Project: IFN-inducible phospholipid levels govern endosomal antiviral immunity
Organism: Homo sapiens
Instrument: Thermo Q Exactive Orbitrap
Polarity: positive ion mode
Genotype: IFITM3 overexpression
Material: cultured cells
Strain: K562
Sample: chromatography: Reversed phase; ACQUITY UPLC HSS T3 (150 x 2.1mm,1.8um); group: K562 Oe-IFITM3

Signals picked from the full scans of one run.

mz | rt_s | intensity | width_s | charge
185.2013 | 568 | 8.5e3 | 5 | -
238.0105 | 568 | 8.4e3 | 11 | -
155.1482 | 569 | 4.7e4 | 14 | -
132.1331 | 569 | 2.6e4 | 32 | -
741.5302 | 569 | 2.6e4 | 7 | -
169.1624 | 569 | 1.9e4 | 44 | -
127.1182 | 569 | 1.6e4 | 12 | -
519.4161 | 569 | 1.4e4 | 7 | -
183.1769 | 569 | 1.3e4 | 32 | -
249.2431 | 569 | 1.3e4 | 29 | -
143.9811 | 569 | 1.3e4 | 103 | -
664.5721 | 569 | 1.0e4 | 12 | -
706.5381 | 570 | 9.8e4 | 7 | 1
810.5315 | 570 | 6.7e4 | 5 | 1
217.0119 | 570 | 3.3e4 | 143 | -
127.1252 | 570 | 2.9e4 | 12 | -
184.0733 | 570 | 2.4e4 | 5 | -
528.4990 | 570 | 2.0e4 | 7 | -
783.5162 | 570 | 1.4e4 | 5 | -
784.5759 | 570 | 9.8e3 | 5 | -
672.5413 | 571 | 4.3e4 | 14 | 1
728.5200 | 571 | 2.7e4 | 4 | -
155.9954 | 571 | 2.2e4 | 144 | -
677.4963 | 571 | 2.0e4 | 13 | -
250.9032 | 571 | 1.3e4 | 81 | -
282.0974 | 571 | 1.1e4 | 7 | -
259.0968 | 571 | 9.9e3 | 12 | -
141.1567 | 571 | 9.4e3 | 35 | -
425.3625 | 572 | 1.5e4 | 11 | -
597.0104 | 572 | 1.1e4 | 18 | -
261.1311 | 572 | 8.1e3 | 15 | -
477.3916 | 572 | 4.6e4 | 6 | 1
455.4095 | 572 | 4.5e4 | 7 | -
316.9203 | 572 | 3.8e4 | 177 | -
764.5222 | 572 | 3.6e4 | 7 | 1
607.5657 | 572 | 2.7e4 | 4 | -
884.6226 | 572 | 2.0e4 | 4 | -
770.5694 | 572 | 1.6e4 | 7 | -
278.2886 | 572 | 1.5e4 | 165 | -
497.4563 | 572 | 1.3e4 | 5 | -
399.3263 | 572 | 1.2e4 | 22 | -
216.9814 | 572 | 1.1e4 | 74 | -
152.1071 | 572 | 9.3e3 | 9 | -
140.0683 | 574 | 1.3e4 | 162 | -
165.9256 | 574 | 1.1e4 | 12 | -
177.9783 | 574 | 1.0e4 | 9 | -
134.1447 | 574 | 9.5e3 | 5 | -
754.5356 | 574 | 5.1e4 | 7 | 1
729.5908 | 574 | 4.1e4 | 7 | 1
790.5599 | 575 | 4.7e4 | 26 | 1
158.0116 | 575 | 1.9e4 | 74 | -
839.5128 | 575 | 1.5e4 | 8 | -
199.9564 | 575 | 9.3e3 | 5 | -
217.1114 | 576 | 5.1e4 | 138 | -
197.0221 | 576 | 1.9e4 | 140 | -
180.0453 | 576 | 1.7e4 | 140 | -
764.5576 | 576 | 1.7e4 | 4 | -
127.1180 | 576 | 1.4e4 | 5 | -
832.5839 | 576 | 1.2e4 | 5 | -
362.8997 | 576 | 1.1e4 | 7 | -
272.2585 | 576 | 9.4e3 | 33 | -
507.4025 | 577 | 3.6e4 | 5 | -
141.1341 | 577 | 2.6e4 | 7 | -
203.0340 | 577 | 2.3e4 | 156 | -
502.4470 | 577 | 1.6e4 | 4 | -
178.0035 | 577 | 9.7e3 | 6 | -
449.3605 | 577 | 9.2e3 | 7 | -
218.0101 | 578 | 9.2e4 | 159 | -
722.5541 | 578 | 3.1e4 | 5 | -
804.5506 | 578 | 3.0e4 | 6 | 1
658.5260 | 578 | 2.3e4 | 4 | -
467.4097 | 578 | 2.0e4 | 6 | -
644.9326 | 578 | 1.2e4 | 12 | -
155.1338 | 578 | 1.1e4 | 19 | -
132.1335 | 579 | 2.6e4 | 11 | -
203.0088 | 579 | 1.7e4 | 124 | -
218.0454 | 579 | 1.5e4 | 69 | -
690.5073 | 579 | 1.3e4 | 3 | -
222.0147 | 579 | 1.1e4 | 48 | -
163.0754 | 579 | 8.8e3 | 14 | -
160.0168 | 579 | 8.4e4 | 172 | -
177.0435 | 579 | 9.8e3 | 8 | -
155.1478 | 581 | 5.0e4 | 19 | -
865.5286 | 581 | 3.7e4 | 8 | 1
831.5707 | 581 | 1.8e4 | 9 | -
155.1006 | 581 | 1.5e4 | 59 | -
717.5905 | 581 | 7.7e4 | 9 | 1
739.5725 | 581 | 1.7e4 | 7 | -
728.5582 | 581 | 1.5e4 | 7 | -
236.0122 | 581 | 1.3e4 | 70 | -
357.1473 | 581 | 1.1e4 | 7 | -
235.1220 | 581 | 1.0e4 | 18 | -
198.1985 | 581 | 9.4e3 | 19 | -
614.4114 | 581 | 9.1e3 | 11 | -
722.5100 | 582 | 1.0e5 | 7 | 1
720.5538 | 582 | 7.5e4 | 9 | 1
740.5231 | 582 | 3.4e4 | 7 | -
469.4254 | 582 | 2.1e4 | 11 | -
491.4073 | 582 | 2.1e4 | 9 | -
744.4941 | 582 | 2.0e4 | 4 | -
203.9714 | 582 | 1.7e4 | 151 | -
185.2014 | 582 | 1.1e4 | 9 | -
175.9548 | 582 | 1.1e4 | 58 | -
424.3633 | 582 | 9.4e3 | 10 | -
140.1264 | 582 | 9.4e3 | 21 | -
218.0701 | 583 | 7.6e4 | 140 | -
136.9403 | 583 | 6.8e4 | 153 | -
691.5121 | 583 | 4.6e4 | 10 | 1
201.9756 | 583 | 4.1e4 | 161 | -
834.6005 | 583 | 4.0e4 | 9 | 1
286.9308 | 583 | 2.5e4 | 124 | -
235.2503 | 583 | 1.8e4 | 14 | -
302.9049 | 583 | 1.7e4 | 128 | -
285.9758 | 583 | 1.3e4 | 33 | -
246.0323 | 583 | 8.8e3 | 8 | -
174.1279 | 583 | 8.6e3 | 12 | -
891.5448 | 584 | 2.2e4 | 9 | -
134.1449 | 584 | 1.2e4 | 9 | -
157.0537 | 584 | 1.1e4 | 83 | -
806.5668 | 585 | 8.2e4 | 10 | 1
716.5227 | 585 | 6.3e4 | 7 | 1
690.5434 | 585 | 2.0e4 | 9 | -
738.5048 | 585 | 1.6e4 | 4 | -
272.2585 | 585 | 1.2e4 | 7 | -
238.0105 | 585 | 1.1e4 | 16 | -
199.9493 | 585 | 1.0e4 | 7 | -
614.9429 | 585 | 1.0e4 | 10 | -
155.1070 | 585 | 9.7e3 | 9 | -
1199.7741 | 586 | 5.7e4 | 4 | 1
256.2635 | 586 | 5.0e4 | 518 | -
127.1275 | 586 | 2.8e4 | 60 | -
235.2283 | 586 | 1.8e4 | 14 | -
277.9220 | 586 | 1.7e4 | 58 | -
219.0404 | 586 | 1.5e4 | 112 | -
770.5094 | 586 | 1.3e4 | 6 | -
218.0324 | 586 | 7.6e4 | 149 | -
1235.8451 | 586 | 7.1e4 | 4 | 1
748.5277 | 586 | 4.8e4 | 10 | 1
161.0144 | 586 | 4.3e4 | 153 | -
260.1535 | 586 | 2.9e4 | 137 | -
830.5671 | 586 | 2.9e4 | 12 | -
183.1772 | 586 | 1.3e4 | 32 | -
263.0665 | 586 | 1.2e4 | 72 | -
141.1024 | 586 | 1.2e4 | 525 | -
139.1311 | 586 | 9.0e3 | 14 | -
792.5532 | 588 | 6.5e4 | 7 | 1
155.1481 | 588 | 4.7e4 | 23 | -
764.5201 | 588 | 3.3e4 | 9 | 1
546.9558 | 588 | 3.1e4 | 160 | -
414.4307 | 588 | 2.0e4 | 9 | -
692.5581 | 588 | 1.8e4 | 7 | -
434.9630 | 588 | 1.8e4 | 117 | -
814.5348 | 588 | 1.8e4 | 4 | -
398.9234 | 588 | 1.7e4 | 147 | -
292.8759 | 588 | 1.7e4 | 147 | -
578.9033 | 588 | 1.4e4 | 7 | -
787.5950 | 588 | 1.2e4 | 6 | -
496.9002 | 588 | 1.1e4 | 17 | -
142.9913 | 588 | 1.0e4 | 89 | -
211.0125 | 588 | 9.7e3 | 7 | -
254.9929 | 588 | 8.9e3 | 10 | -
662.5003 | 588 | 2.5e4 | 5 | -
672.5420 | 588 | 2.4e4 | 4 | -
216.1790 | 588 | 1.4e4 | 276 | -
168.1578 | 588 | 1.2e4 | 244 | -
244.1910 | 588 | 1.1e4 | 33 | -
150.1279 | 588 | 1.0e4 | 5 | -
219.0049 | 589 | 9.4e4 | 156 | -
716.5581 | 589 | 3.2e4 | 11 | -
248.0653 | 589 | 2.7e4 | 105 | -
736.5276 | 589 | 2.2e4 | 9 | -
169.1775 | 589 | 2.1e4 | 61 | -
796.5836 | 589 | 1.7e4 | 9 | -
628.9588 | 589 | 1.6e4 | 68 | -
155.1182 | 589 | 1.4e4 | 533 | -
236.0425 | 589 | 1.4e4 | 125 | -
183.1942 | 589 | 1.3e4 | 37 | -
201.9535 | 589 | 1.2e4 | 13 | -
197.2109 | 589 | 1.2e4 | 43 | -
140.9915 | 589 | 9.8e3 | 16 | -
202.9694 | 590 | 6.8e4 | 135 | -
218.9434 | 590 | 6.3e4 | 138 | -
382.9494 | 590 | 3.4e4 | 165 | -
254.9827 | 590 | 3.2e4 | 148 | -
260.9279 | 590 | 2.7e4 | 103 | -
156.0788 | 590 | 1.6e4 | 58 | -
155.1336 | 590 | 1.4e4 | 5 | -
134.1448 | 590 | 1.3e4 | 16 | -
152.1072 | 590 | 1.0e4 | 18 | -
362.8998 | 590 | 9.4e3 | 7 | -
772.5849 | 591 | 9.6e4 | 9 | 1
544.4576 | 591 | 6.4e4 | 4 | 1
788.5193 | 591 | 4.7e4 | 9 | 1
766.5734 | 591 | 3.9e4 | 8 | 1
192.9446 | 591 | 3.0e4 | 97 | -
810.5023 | 591 | 1.5e4 | 4 | -
192.0071 | 591 | 1.3e4 | 86 | -
165.9655 | 591 | 1.3e4 | 28 | -
216.9814 | 591 | 1.1e4 | 7 | -
822.6006 | 591 | 1.1e4 | 5 | -
